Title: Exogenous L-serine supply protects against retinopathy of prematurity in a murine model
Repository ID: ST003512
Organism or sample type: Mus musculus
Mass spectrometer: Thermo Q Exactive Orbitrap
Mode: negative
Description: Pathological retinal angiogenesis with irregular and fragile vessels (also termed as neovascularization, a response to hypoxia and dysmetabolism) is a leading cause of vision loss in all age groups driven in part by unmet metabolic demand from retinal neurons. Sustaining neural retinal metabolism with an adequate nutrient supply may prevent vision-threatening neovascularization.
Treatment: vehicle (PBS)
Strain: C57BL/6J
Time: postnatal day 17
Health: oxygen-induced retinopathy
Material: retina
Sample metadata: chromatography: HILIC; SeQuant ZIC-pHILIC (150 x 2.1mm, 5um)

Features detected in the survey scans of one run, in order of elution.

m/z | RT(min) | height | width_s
115.5871 | 11.45 | 4.2e4 | 18
629.3112 | 11.45 | 3.5e4 | 13
91.7173 | 11.45 | 3.3e4 | 17
88.4975 | 11.45 | 3.2e4 | 18
78.3598 | 11.45 | 2.9e4 | 20
94.4310 | 11.45 | 2.8e4 | 9
411.9821 | 11.45 | 2.8e4 | 8
89.8166 | 11.45 | 2.5e4 | 12
490.1737 | 11.45 | 2.4e4 | 11
84.6067 | 11.45 | 2.4e4 | 10
79.5606 | 11.45 | 2.3e4 | 10
81.1440 | 11.45 | 2.3e4 | 17
67.7913 | 11.45 | 2.0e4 | 25
78.3921 | 11.48 | 5.9e4 | 17
80.9554 | 11.48 | 5.2e4 | 8
165.0177 | 11.48 | 4.7e4 | 4
168.9891 | 11.48 | 2.8e4 | 10
86.1882 | 11.48 | 2.6e4 | 18
78.3616 | 11.48 | 2.4e4 | 5
87.2976 | 11.48 | 2.3e4 | 11
69.0351 | 11.48 | 2.2e4 | 13
92.6902 | 11.48 | 2.1e4 | 13
115.5323 | 11.48 | 2.0e4 | 15
543.0395 | 11.50 | 9.3e4 | 17
125.9758 | 11.50 | 6.2e4 | 20
134.0545 | 11.50 | 4.9e4 | 11
257.0437 | 11.50 | 4.2e4 | 9
222.0494 | 11.50 | 3.3e4 | 20
293.0414 | 11.50 | 3.2e4 | 18
78.3927 | 11.50 | 3.1e4 | 20
78.3939 | 11.50 | 3.1e4 | 15
69.9246 | 11.50 | 2.9e4 | 12
88.4979 | 11.50 | 2.9e4 | 22
100.6911 | 11.50 | 2.7e4 | 24
521.0320 | 11.50 | 2.6e4 | 24
83.8195 | 11.50 | 2.4e4 | 22
69.3515 | 11.50 | 2.3e4 | 12
77.8344 | 11.50 | 2.3e4 | 21
157.3296 | 11.50 | 2.1e4 | 9
95.9628 | 11.50 | 2.1e4 | 17
